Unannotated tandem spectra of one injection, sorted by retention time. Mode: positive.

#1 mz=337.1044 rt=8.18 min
337.1030 100.0 | 332.3093 26.8 | 318.2199 29.3 | 300.7978 20.5 | 299.0007 14.1 | 240.2313 25.9 | 217.0303 10.2 | 196.8632 34.2 | 190.8983 21.0 | 168.0384 23.9 | 158.9720 25.9 | 154.0997 33.2

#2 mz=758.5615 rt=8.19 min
758.5669 100.0 | 757.0266 70.2 | 756.5284 93.6 | 723.6687 33.9 | 686.1192 44.4 | 619.4567 33.3 | 536.7570 32.7 | 476.1336 30.4 | 360.2556 32.7 | 250.1986 31.6 | 216.9219 30.4 | 177.1127 33.3 | 125.0271 31.6 | 97.1030 40.4

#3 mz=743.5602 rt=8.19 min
578.8315 40.0 | 525.6783 40.7 | 485.0370 41.4 | 412.3565 36.4 | 408.3044 50.0 | 405.3222 40.7 | 397.3929 39.3 | 301.0736 36.4 | 292.1618 36.4 | 288.8413 43.6 | 249.1306 37.9 | 185.8859 46.4 | 173.1550 100.0 | 115.1283 40.7

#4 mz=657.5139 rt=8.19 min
657.5131 100.0 | 539.7365 17.8 | 539.1408 19.3 | 447.2826 20.8 | 433.8760 20.8 | 323.2326 19.3 | 302.2130 20.5 | 284.2647 21.2 | 283.2625 22.4 | 244.8411 17.4 | 242.8420 20.5 | 237.8186 18.6 | 175.1341 22.4 | 142.1025 18.9

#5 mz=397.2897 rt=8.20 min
397.2908 100.0 | 395.3530 23.1 | 357.2020 14.5 | 333.1723 14.1 | 331.1796 15.7 | 311.2581 16.1 | 309.1433 16.5 | 302.9357 16.5 | 297.1507 30.2 | 271.2025 19.8 | 177.1075 25.6 | 153.1314 21.5 | 152.1220 26.9 | 80.9490 12.8

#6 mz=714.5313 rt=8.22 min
714.5262 100.0 | 648.7998 26.0 | 617.4739 26.0 | 579.2426 29.6 | 575.3641 27.8 | 515.8926 30.2 | 323.8046 38.5 | 313.2744 34.3 | 265.1667 27.2 | 264.9239 29.6 | 251.1301 36.7 | 249.1337 26.6 | 211.2384 30.2 | 161.1172 31.4

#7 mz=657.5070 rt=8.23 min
657.5048 100.0 | 654.4835 17.5 | 639.5062 18.4 | 638.9231 22.2 | 622.7262 23.6 | 564.8694 22.2 | 421.2402 17.9 | 358.3374 17.9 | 333.1830 19.3 | 279.1462 31.1 | 237.1109 21.7 | 215.1424 30.7 | 178.9748 28.3 | 97.0971 22.2

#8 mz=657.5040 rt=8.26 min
657.5070 100.0 | 654.3465 21.6 | 597.4063 15.9 | 448.7553 15.9 | 410.3043 21.6 | 364.7559 17.2 | 346.7927 15.9 | 313.1971 20.3 | 311.0758 17.6 | 275.1519 17.9 | 273.1637 22.6 | 203.0531 20.3 | 175.1315 20.3 | 98.9828 19.9

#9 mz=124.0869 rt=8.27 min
124.0870 100.0 | 119.0605 3.3 | 93.9553 8.7

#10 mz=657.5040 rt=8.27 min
657.5042 100.0 | 552.8154 10.4 | 457.3658 9.8 | 455.9045 9.4 | 425.3097 11.0 | 361.2296 9.6 | 331.2047 10.8 | 289.2163 12.8 | 241.0114 9.3 | 235.1558 13.6 | 231.1671 10.4 | 197.2203 9.4 | 195.1431 12.0 | 184.8933 10.6

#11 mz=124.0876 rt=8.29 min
124.0860 100.0 | 85.9370 12.2 | 83.0625 8.7

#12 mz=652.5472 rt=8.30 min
652.5510 100.0 | 592.9834 54.2 | 558.8713 47.5 | 509.4294 41.7 | 429.2756 43.3 | 398.3804 50.8 | 397.3739 100.0 | 379.1172 38.3 | 240.1698 40.0 | 207.2072 41.7 | 193.1932 42.5 | 181.9472 54.2 | 151.1478 37.5 | 147.1275 58.3

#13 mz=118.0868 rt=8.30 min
118.0879 100.0 | 110.2850 15.9

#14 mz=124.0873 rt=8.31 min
124.0889 100.0 | 124.0373 35.3 | 123.0950 38.5 | 123.0412 10.5

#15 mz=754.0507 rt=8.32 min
754.0431 86.9 | 734.5012 60.6 | 610.3620 67.7 | 356.7778 64.6 | 344.8114 62.6 | 330.2326 66.6 | 301.2187 59.6 | 298.7362 64.6 | 270.7216 61.6 | 239.1511 59.6 | 206.2012 63.6 | 184.0703 58.6 | 173.1548 100.0 | 115.1134 54.5

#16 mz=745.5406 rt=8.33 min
742.5399 48.2 | 427.2146 50.0 | 301.2325 58.1 | 294.1190 58.1 | 272.1988 47.3 | 269.7216 67.9 | 243.1818 100.0 | 231.1976 57.1 | 175.1392 48.2 | 173.1510 70.6 | 145.9628 57.1 | 141.1586 52.7 | 115.1092 51.8 | 115.0793 57.1

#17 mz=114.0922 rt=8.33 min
114.0901 100.0 | 110.0618 15.3 | 101.5087 27.1 | 88.1720 36.7

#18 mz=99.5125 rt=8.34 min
98.0042 86.1 | 97.0101 100.0 | 88.0003 90.7

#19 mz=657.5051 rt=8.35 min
657.5028 100.0 | 622.5629 37.8 | 622.5281 30.2 | 620.3278 28.5 | 448.2964 26.7 | 439.3509 30.2 | 429.7987 28.5 | 407.3539 26.2 | 354.8989 26.2 | 337.1101 26.7 | 305.1507 27.3 | 186.1299 43.6 | 168.0307 25.6 | 158.0360 47.1

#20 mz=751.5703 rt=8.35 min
743.0706 51.8 | 561.4448 51.8 | 464.8150 71.8 | 423.8394 56.3 | 327.2078 47.3 | 310.3049 59.1 | 309.2308 47.3 | 295.1187 65.5 | 231.1794 53.6 | 182.8977 50.9 | 173.1517 100.0 | 146.9852 67.3 | 141.0735 47.3 | 115.0750 67.3

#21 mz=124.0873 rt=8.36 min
124.0869 100.0 | 113.5171 18.9 | 109.4721 22.0 | 107.7816 19.2 | 106.8384 24.8 | 82.3899 9.8

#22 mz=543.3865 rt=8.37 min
543.3880 100.0 | 541.3432 37.7 | 540.4330 25.0 | 523.7248 15.8 | 496.4339 16.2 | 447.7158 22.4 | 359.8973 25.4 | 328.2125 21.5 | 271.2549 21.9 | 254.0496 18.9 | 212.0020 19.3 | 200.9510 25.0 | 168.0385 29.4 | 125.0315 23.7

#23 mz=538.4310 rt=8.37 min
538.4339 100.0 | 520.5042 40.4 | 517.6915 41.2 | 494.4237 41.2 | 493.4067 41.2 | 471.7021 56.2 | 352.8122 42.1 | 300.8667 45.6 | 255.1598 43.0 | 242.8358 50.0 | 239.1234 40.4 | 207.0298 42.1 | 106.0836 52.6 | 98.9176 46.5

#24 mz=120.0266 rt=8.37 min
116.1266 23.9 | 110.0075 100.0 | 103.0103 58.2

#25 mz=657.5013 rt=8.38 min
657.5046 100.0 | 655.4556 31.8 | 639.4211 41.7 | 611.4771 31.1 | 507.6854 33.3 | 454.7637 40.9 | 335.9796 30.3 | 331.2194 29.5 | 311.2897 40.2 | 284.2681 40.9 | 255.2329 35.6 | 227.1378 45.5 | 206.1440 52.3 | 89.0703 43.2

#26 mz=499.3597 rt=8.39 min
499.3609 100.0 | 497.3820 14.0 | 497.1914 12.2 | 472.0992 14.2 | 462.7341 12.8 | 382.1148 13.4 | 346.7925 12.5 | 345.2321 13.4 | 296.8697 14.0 | 236.9150 18.7 | 226.9430 15.4 | 195.1181 14.0 | 184.8858 12.5 | 80.9472 22.0

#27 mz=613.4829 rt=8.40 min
613.4776 100.0 | 593.5107 19.8 | 593.4042 19.8 | 583.6576 17.0 | 518.6325 16.3 | 462.8197 24.0 | 415.7867 22.3 | 368.7341 16.3 | 327.2047 15.9 | 285.8084 16.6 | 194.0228 21.2 | 140.0670 17.7 | 99.0797 18.0 | 83.0842 20.8

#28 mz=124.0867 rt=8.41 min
124.0871 100.0 | 83.0588 17.0 | 82.9429 14.5

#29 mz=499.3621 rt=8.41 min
499.3599 100.0 | 497.5634 19.9 | 491.3703 19.4 | 466.0797 25.5 | 430.6682 26.4 | 371.2576 19.4 | 259.0931 19.9 | 244.8440 19.0 | 208.9159 30.6 | 184.8940 18.5 | 164.9193 19.4 | 163.9047 34.3 | 158.9719 22.2 | 132.9876 24.1

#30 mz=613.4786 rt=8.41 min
613.4783 100.0 | 599.5406 24.0 | 419.2513 18.6 | 414.2110 14.5 | 397.3885 16.3 | 370.7943 20.2 | 316.8239 15.6 | 294.8554 16.3 | 292.9912 14.1 | 261.1291 12.9 | 190.9035 17.9 | 168.0370 20.9 | 158.9568 24.3 | 140.0905 19.8

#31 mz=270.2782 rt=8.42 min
253.0996 80.6 | 248.9077 98.4 | 228.9689 88.7 | 127.0355 100.0 | 80.9454 58.0

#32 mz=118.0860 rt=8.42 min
118.0861 100.0 | 99.5135 30.5 | 92.9579 26.3

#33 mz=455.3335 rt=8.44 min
455.3349 100.0 | 453.1368 8.7 | 445.9839 8.5 | 417.2592 13.6 | 404.0621 12.7 | 388.0833 9.4 | 378.3468 12.5 | 369.2914 12.7 | 340.8320 11.1 | 285.8083 8.9 | 257.2629 12.0 | 240.1140 10.9 | 224.8902 9.1 | 184.8951 8.5

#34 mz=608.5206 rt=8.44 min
591.5119 50.9 | 540.7062 51.8 | 473.8412 51.8 | 400.7443 50.9 | 398.3842 59.7 | 397.3842 100.0 | 299.2892 61.4 | 299.2617 47.4 | 259.0900 57.9 | 195.1200 85.1 | 189.1634 55.3 | 161.1373 57.0 | 107.0830 59.7 | 96.0869 53.5

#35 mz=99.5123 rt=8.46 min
99.5116 100.0 | 98.0101 98.3

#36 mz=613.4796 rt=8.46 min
613.4794 100.0 | 593.3318 9.7 | 569.9128 10.8 | 412.3403 8.9 | 312.3077 9.1 | 311.2859 11.4 | 298.8323 10.7 | 280.2036 12.0 | 236.9084 8.1 | 212.8567 8.7 | 168.0410 8.9 | 162.9037 14.2 | 133.0863 8.7 | 74.9286 8.9

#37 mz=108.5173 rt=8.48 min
106.0140 51.5 | 101.0125 38.8 | 98.0146 100.0 | 97.0109 56.0

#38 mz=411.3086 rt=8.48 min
411.3072 100.0 | 409.1735 12.5 | 369.4178 1.7 | 319.7039 9.9 | 295.9354 6.1 | 284.2914 9.3 | 242.8512 22.0 | 191.9048 12.5 | 132.9831 12.5 | 115.0899 16.5 | 80.9472 11.0

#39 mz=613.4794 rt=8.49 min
613.4742 100.0 | 611.6687 30.4 | 566.1933 22.2 | 451.2771 21.1 | 382.7642 21.1 | 342.7802 29.6 | 330.1457 22.6 | 329.2457 74.1 | 311.2969 19.3 | 266.9924 20.4 | 260.1793 24.4 | 250.9727 24.4 | 228.9901 20.0 | 169.0630 26.7

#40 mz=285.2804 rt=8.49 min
285.2809 100.0 | 280.9095 40.5 | 261.1486 33.3 | 256.8997 40.5 | 205.1974 35.9 | 201.2159 39.9 | 163.1448 38.6 | 157.1027 47.7 | 149.1308 34.6 | 115.9638 39.2 | 103.0748 31.4 | 98.0475 42.5 | 90.0636 31.4 | 89.0627 50.3

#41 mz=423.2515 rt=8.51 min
404.2299 20.4 | 397.2292 41.6 | 381.1708 20.8 | 377.2220 100.0 | 361.2331 23.9 | 356.3980 22.7 | 310.8371 20.4 | 262.0808 23.9 | 229.0771 20.8 | 187.0317 20.8 | 173.0227 20.0 | 156.9755 20.0 | 146.9586 20.4 | 142.0265 20.8

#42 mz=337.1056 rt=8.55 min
337.1053 100.0 | 326.9206 15.8 | 299.2721 9.2 | 298.3091 76.1 | 263.2085 21.7 | 209.1948 18.8 | 156.8909 15.8

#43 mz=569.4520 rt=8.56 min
569.4509 100.0 | 548.5002 16.9 | 540.0179 16.3 | 539.5098 16.6 | 537.4847 18.2 | 524.7804 14.1 | 516.4526 16.3 | 422.8002 16.9 | 364.7785 16.0 | 362.2050 22.8 | 319.0181 15.1 | 196.9412 16.3 | 184.8870 14.8 | 117.9589 17.5

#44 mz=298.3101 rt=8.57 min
298.3079 100.0 | 283.2531 16.8 | 256.9218 14.0 | 253.9004 15.2 | 252.8821 17.8 | 251.9151 13.6 | 241.8761 12.7 | 228.9628 16.5 | 184.9816 13.3 | 184.8869 14.0 | 168.0331 22.9 | 115.9637 16.8 | 113.0600 23.5 | 85.0655 16.8

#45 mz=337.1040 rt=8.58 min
337.1065 100.0 | 298.3092 27.2 | 242.1236 2.8 | 219.8713 26.3 | 178.0689 35.2 | 165.9241 21.1 | 163.0812 36.2 | 99.1212 23.5

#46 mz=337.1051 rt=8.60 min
337.1037 100.0 | 309.9059 26.4 | 296.9110 13.5 | 294.9651 32.9 | 278.8809 25.8 | 262.0168 18.7 | 246.0590 22.6 | 242.8514 31.6 | 221.0227 31.0 | 219.1382 19.4 | 190.9011 31.6 | 170.0053 34.8 | 130.9871 35.5 | 96.0909 31.0

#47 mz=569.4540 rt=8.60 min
569.4538 100.0 | 559.5060 12.0 | 544.2073 14.1 | 536.9784 9.6 | 531.4876 9.8 | 481.2139 13.7 | 463.7186 11.7 | 387.0468 9.4 | 302.8182 14.6 | 296.8802 10.4 | 283.2941 11.3 | 282.2774 10.7 | 227.1259 10.4 | 117.0712 11.3

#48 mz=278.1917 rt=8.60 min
278.1927 100.0 | 242.8514 38.8 | 234.1359 44.9 | 233.1483 29.9 | 220.1635 37.4 | 217.1036 53.8 | 205.1036 29.9 | 192.0840 35.4 | 155.0835 38.1 | 149.0241 39.5 | 141.0689 36.1 | 117.0669 38.1 | 91.0521 38.1 | 80.9473 40.1

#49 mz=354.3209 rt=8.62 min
332.3079 21.2 | 331.3036 100.0 | 313.2982 42.3 | 311.9360 21.2 | 310.8380 25.0 | 276.2053 24.0 | 264.2649 26.0 | 253.2870 26.0 | 219.8690 23.1 | 216.9159 29.8 | 147.0819 24.5 | 145.1044 21.6 | 115.9662 21.6 | 81.0726 31.7

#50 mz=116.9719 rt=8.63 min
98.9593 71.7 | 91.6898 100.0

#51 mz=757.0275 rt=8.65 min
757.0333 100.0 | 754.6644 30.0 | 754.5671 33.1 | 754.0492 56.9 | 750.7592 30.6 | 745.5359 36.3 | 479.4106 30.0 | 406.8531 31.9 | 305.2762 36.9 | 301.2258 35.0 | 273.2036 33.1 | 242.8640 34.4 | 184.0774 35.6 | 117.0928 36.9

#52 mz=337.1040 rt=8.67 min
335.2987 33.0 | 321.3236 48.2 | 319.2814 23.2 | 304.3042 32.2 | 303.3045 100.0 | 278.8046 24.1 | 268.2675 52.7 | 254.1132 31.2 | 250.8627 32.2 | 205.1919 49.1 | 198.1793 47.3 | 142.1239 58.1 | 125.1361 59.8 | 111.0798 39.3

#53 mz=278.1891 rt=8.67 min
278.1917 100.0 | 242.8453 32.6 | 234.1420 24.8 | 233.1295 30.5 | 218.1036 33.3 | 215.8898 27.0 | 209.1089 31.9 | 203.8812 24.8 | 203.0912 46.1 | 184.8846 38.3 | 173.1588 31.2 | 165.0906 36.9 | 149.0241 38.3 | 129.0648 25.5

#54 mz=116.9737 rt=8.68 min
116.9723 100.0 | 80.9723 9.1

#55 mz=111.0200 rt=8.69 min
107.0132 65.1 | 106.0181 52.3 | 103.8960 33.7 | 101.9518 58.2 | 101.1124 46.5 | 100.0133 100.0 | 98.0082 96.5 | 88.0056 65.1

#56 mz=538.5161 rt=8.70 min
521.5145 45.7 | 520.5118 100.0 | 493.4266 27.7 | 474.1751 31.0 | 422.8088 33.7 | 330.8036 39.7 | 265.2867 26.1 | 264.2664 86.4 | 252.2720 26.6 | 243.9399 26.1 | 226.9492 26.6 | 203.0503 26.6 | 185.8968 28.8 | 177.1102 27.7

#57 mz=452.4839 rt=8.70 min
452.4850 25.3 | 434.7752 11.8 | 414.2726 44.9 | 413.2686 100.0 | 368.7573 12.8 | 318.8267 12.8 | 312.1321 17.8 | 302.8251 13.3 | 301.1413 19.0 | 282.8889 14.5 | 264.9856 12.8 | 189.1663 11.8 | 189.0148 26.6 | 171.0073 17.5

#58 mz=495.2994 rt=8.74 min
495.3020 100.0 | 480.8345 7.7 | 478.9967 8.8 | 475.3360 9.4 | 467.3946 8.1 | 452.4099 7.4 | 451.3492 7.1 | 372.6845 7.1 | 363.1996 7.8 | 344.7892 8.0 | 270.3194 8.0 | 205.0239 8.7 | 162.9114 7.5 | 133.0841 11.6

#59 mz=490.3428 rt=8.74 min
474.3185 75.0 | 473.3192 100.0 | 424.7814 24.6 | 418.2625 23.8 | 417.3085 46.7 | 417.2558 66.0 | 362.1985 28.7 | 361.1930 91.4 | 338.7035 26.2 | 306.1309 39.4 | 305.1281 80.3 | 287.8220 22.9 | 249.0667 81.5 | 208.8846 23.4

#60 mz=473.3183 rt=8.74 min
473.3228 54.9 | 471.3531 43.2 | 418.2611 34.6 | 417.2551 53.1 | 361.1953 100.0 | 337.1358 41.4 | 305.1313 72.2 | 285.8255 35.2 | 258.0035 35.2 | 249.0711 51.2 | 223.1142 38.9 | 196.8633 35.2 | 158.9671 39.5 | 144.9390 37.6

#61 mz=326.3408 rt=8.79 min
326.3436 63.1 | 285.2972 100.0 | 284.2941 84.2 | 263.8864 41.5 | 261.8961 57.2 | 260.0318 37.5 | 243.8809 30.3 | 234.8969 29.6 | 233.9107 37.5 | 228.8999 38.2 | 203.0191 33.5 | 200.8636 43.4 | 158.9641 39.5 | 90.9791 29.0

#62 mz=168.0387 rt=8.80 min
168.0408 100.0 | 151.0093 68.8 | 133.9247 44.8 | 128.0279 34.4 | 108.9986 13.6

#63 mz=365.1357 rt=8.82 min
365.1386 100.0 | 347.3183 38.0 | 324.9037 22.5 | 299.7916 34.9 | 291.1974 41.1 | 278.1540 20.2 | 273.9231 26.4 | 226.9520 34.1 | 197.9216 41.1 | 184.8897 27.1 | 148.9632 36.4 | 125.9177 20.9

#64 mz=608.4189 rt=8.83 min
608.4174 100.0 | 606.6592 35.2 | 606.4927 53.6 | 606.4340 36.8 | 605.4113 42.4 | 602.9827 33.6 | 552.6755 42.4 | 538.7024 52.0 | 537.7846 32.8 | 426.1385 38.4 | 301.1978 36.8 | 279.9075 32.8 | 263.1281 38.4 | 117.0883 33.6

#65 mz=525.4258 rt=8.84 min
525.4288 100.0 | 523.6032 42.9 | 523.2790 30.0 | 522.5789 35.3 | 496.8237 30.0 | 430.7760 31.8 | 399.3848 30.6 | 392.8407 30.6 | 312.7118 37.6 | 290.8550 38.8 | 284.8203 59.4 | 249.1401 38.8 | 190.9053 41.2 | 95.0143 31.2

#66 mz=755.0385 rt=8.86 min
601.7834 76.6 | 331.2380 70.4 | 314.2047 83.9 | 310.8449 85.2 | 309.2802 88.9 | 283.8262 100.0 | 264.1776 79.0 | 227.1592 76.6 | 215.1428 72.9 | 208.9136 69.1 | 191.1266 67.9 | 175.1303 67.9 | 158.0662 85.2 | 116.0797 76.6

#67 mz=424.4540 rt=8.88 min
424.4527 100.0 | 405.3509 24.3 | 321.1172 24.3 | 312.8549 23.1 | 310.8309 21.2 | 284.8167 27.8 | 258.9754 22.7 | 213.0427 18.8 | 208.9193 18.8 | 190.9837 19.2 | 185.8889 19.2 | 163.0714 18.4 | 134.0906 24.7 | 90.9773 20.4

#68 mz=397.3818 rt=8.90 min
397.3818 100.0 | 387.2343 53.2 | 363.2577 45.9 | 237.0651 56.9 | 215.1862 62.4 | 204.1849 62.4 | 161.1268 88.1 | 147.1128 60.5 | 133.0977 52.3 | 124.1218 44.9 | 109.1044 78.9 | 100.0259 53.2 | 97.0980 45.9 | 95.0822 50.4

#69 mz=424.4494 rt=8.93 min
424.4505 100.0 | 422.3511 38.6 | 411.8118 23.9 | 377.8409 23.9 | 342.7730 27.2 | 327.0036 30.4 | 310.8340 26.6 | 310.2174 30.4 | 302.8286 25.5 | 299.1692 36.4 | 289.9100 29.3 | 184.8926 29.9 | 181.0099 33.7 | 133.0818 27.7

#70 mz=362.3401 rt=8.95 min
362.3385 100.0 | 347.2778 46.4 | 324.8108 33.6 | 295.1016 57.6 | 263.1313 32.0 | 250.8846 32.0 | 226.9525 37.6 | 206.9039 24.8 | 190.8983 12.0 | 176.0772 35.2 | 163.0763 47.2 | 158.9620 48.8 | 93.9554 48.0 | 90.9791 47.2

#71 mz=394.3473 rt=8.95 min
394.3473 100.0 | 378.7533 10.0 | 376.7480 10.0 | 350.8646 10.7 | 322.3112 14.2 | 322.2543 10.5 | 259.2439 13.2 | 251.1649 12.6 | 226.9491 9.8 | 205.1946 13.9 | 195.0766 15.3 | 185.8778 12.8 | 184.8872 13.2 | 184.7953 11.2

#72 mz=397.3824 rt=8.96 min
397.3796 18.5 | 395.3502 100.0 | 379.3029 17.0 | 365.6525 15.5 | 358.8119 18.5 | 313.0389 24.1 | 278.0614 17.4 | 263.2571 15.8 | 226.9554 15.5 | 213.1672 28.3 | 175.1525 17.4 | 165.1570 21.1 | 161.1375 21.5 | 158.9620 21.9

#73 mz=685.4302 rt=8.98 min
685.4371 100.0 | 678.8113 31.0 | 601.6158 33.5 | 455.7683 35.4 | 399.1340 37.4 | 286.2083 32.9 | 265.1826 38.0 | 262.1451 48.1 | 260.2335 32.3 | 250.9252 29.7 | 233.0265 37.4 | 227.2304 34.8 | 117.0903 31.0 | 113.1360 35.4

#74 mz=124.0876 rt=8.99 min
124.0875 100.0 | 103.0647 12.8 | 86.0124 5.1 | 84.0619 10.6

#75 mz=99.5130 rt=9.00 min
99.5126 100.0 | 97.0078 69.7 | 89.0008 73.7 | 88.4577 17.1

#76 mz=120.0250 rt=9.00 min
117.5210 55.3 | 116.9743 34.0 | 109.5180 36.6 | 108.5175 100.0 | 99.5117 48.7

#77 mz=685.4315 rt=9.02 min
685.4332 100.0 | 683.5025 16.1 | 683.4661 16.7 | 650.2593 21.7 | 630.6193 17.3 | 614.6420 16.7 | 552.3297 18.8 | 546.6492 16.7 | 458.7361 16.7 | 403.2398 15.0 | 312.7575 16.4 | 285.8187 16.1 | 190.9010 19.9 | 177.1075 15.0

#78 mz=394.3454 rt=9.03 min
394.3464 100.0 | 371.7906 28.8 | 354.2625 31.1 | 354.1914 30.6 | 323.2469 25.1 | 322.2502 32.4 | 313.2077 30.6 | 300.8426 20.5 | 251.1681 29.2 | 180.0936 25.6 | 158.9645 21.0 | 147.0117 28.3 | 122.0113 24.2 | 107.0687 23.7

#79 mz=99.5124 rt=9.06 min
99.5117 52.5 | 98.0083 7.8 | 97.5070 33.3 | 97.0109 100.0

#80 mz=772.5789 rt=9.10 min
771.0366 61.2 | 751.8483 62.3 | 617.4251 65.3 | 524.7810 67.3 | 447.7285 60.2 | 441.2941 59.2 | 358.8083 63.3 | 329.2363 64.3 | 300.7324 67.3 | 297.8332 60.2 | 255.1536 77.5 | 173.1529 90.8 | 159.1326 72.5 | 115.1120 100.0

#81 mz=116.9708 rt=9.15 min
112.3236 100.0 | 101.5366 10.2 | 98.9591 91.5

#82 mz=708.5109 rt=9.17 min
708.5093 100.0 | 705.4901 45.2 | 663.4435 70.1 | 607.3927 63.7 | 552.3394 41.4 | 551.3207 84.1 | 495.2697 81.5 | 383.1496 61.1 | 383.1230 49.0 | 327.0875 40.8 | 311.2969 39.5 | 187.1131 42.0 | 132.9832 36.9 | 97.0619 36.3

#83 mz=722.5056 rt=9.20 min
685.4323 100.0 | 663.4644 13.0 | 592.4128 15.9 | 573.9926 13.4 | 552.3276 19.1 | 551.3405 14.1 | 550.7757 13.0 | 449.3414 13.6 | 387.2426 12.6 | 307.1093 12.6 | 301.1982 17.2 | 284.8183 12.4 | 227.1980 19.3 | 216.9193 13.4

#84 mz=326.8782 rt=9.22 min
325.3165 33.3 | 325.2198 31.1 | 302.9257 29.6 | 293.1756 37.8 | 284.8165 35.5 | 282.8524 37.0 | 280.9032 38.5 | 279.9145 29.6 | 270.1072 31.1 | 261.8945 80.8 | 243.1956 43.7 | 237.1113 34.8 | 233.9019 34.8 | 158.9660 100.0

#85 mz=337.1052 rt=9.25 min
337.1069 100.0 | 319.1998 13.3 | 319.1572 27.0 | 287.2390 21.4 | 273.9466 7.3 | 251.9156 32.7 | 240.8513 14.9 | 196.8606 14.5 | 165.0830 21.4

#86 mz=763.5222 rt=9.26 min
761.5014 95.4 | 706.6154 60.6 | 580.3636 52.3 | 507.3500 54.1 | 396.3755 57.8 | 283.2537 70.6 | 278.1909 55.1 | 252.1617 64.2 | 181.9473 50.5 | 136.1193 59.6 | 127.1456 55.1 | 115.0751 65.1 | 101.0705 100.0 | 97.0757 69.7

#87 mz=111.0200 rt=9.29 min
109.0152 86.3 | 106.0140 100.0 | 98.0055 84.9 | 97.0110 79.4 | 91.0094 30.1

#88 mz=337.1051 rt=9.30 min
337.1049 100.0 | 335.1857 18.2 | 303.3096 28.5 | 254.1543 30.7 | 252.8692 38.7 | 227.1319 46.7 | 206.1954 43.1 | 184.8938 27.7 | 137.9647 25.5 | 121.9147 9.5 | 121.0055 4.4 | 97.0638 46.7

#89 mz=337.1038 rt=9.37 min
337.1064 100.0 | 335.1931 55.6 | 298.3068 28.6 | 279.8378 36.8 | 268.9614 36.1 | 253.8755 38.4 | 213.1440 32.3 | 190.9005 43.6 | 137.0974 46.6 | 107.9675 31.6

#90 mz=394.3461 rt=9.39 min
394.3474 100.0 | 372.1049 3.9 | 353.3986 3.9 | 323.2626 8.1 | 322.3174 4.1 | 322.2553 13.6 | 294.8967 4.3 | 282.2204 4.2 | 250.7334 4.6 | 238.9512 3.7 | 226.9521 9.4 | 198.8709 3.9 | 190.2368 3.8 | 151.0214 4.6

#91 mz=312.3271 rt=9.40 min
312.3262 100.0 | 294.3064 27.6 | 290.8516 20.7 | 284.1507 35.6 | 282.8419 30.5 | 244.8908 10.9 | 210.1275 31.0 | 199.8702 25.3 | 175.1104 19.5 | 158.9595 25.9 | 126.9639 32.2

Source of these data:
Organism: Homo sapiens
Acquired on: maXis
Sample: material: skin swab; clinical group: healthy; extract: ethanol-water (1:1); method: C18 reverse phase, ESI positive, maXis
Title: Metabolites of psoriasis vs healthy skin Pilot study
Repository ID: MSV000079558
